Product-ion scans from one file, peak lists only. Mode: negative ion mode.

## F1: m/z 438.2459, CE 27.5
**intense** 61.988
**faint** 227.202

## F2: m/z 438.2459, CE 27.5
**intense** 61.988
**faint** 227.201

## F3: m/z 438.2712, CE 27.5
**intense** 438.271 256.237
**moderate** 255.233 78.959
**faint** 182.031 181.027 153.999 152.996 125.001

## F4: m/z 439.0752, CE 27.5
**intense** 96.960
**moderate** 96.969
**faint** 78.959

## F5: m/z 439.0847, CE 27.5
**intense** 61.988
**faint** 113.024

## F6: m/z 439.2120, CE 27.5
**intense** 61.988

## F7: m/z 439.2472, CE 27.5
**intense** 439.248
**moderate** 418.248
**faint** 86.120 57.085

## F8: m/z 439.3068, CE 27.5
**intense** 59.014

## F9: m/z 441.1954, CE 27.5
**intense** 115.921
**moderate** 369.211 100.934 99.926
**faint** 441.197 385.204 116.929

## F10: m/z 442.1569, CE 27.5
**intense** 61.988

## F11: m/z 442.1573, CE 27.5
**intense** 61.988
**faint** 115.040

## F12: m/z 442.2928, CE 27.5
**intense** 61.988

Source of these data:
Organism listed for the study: Coptis chinensis
Acquired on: Q Exactive
Study: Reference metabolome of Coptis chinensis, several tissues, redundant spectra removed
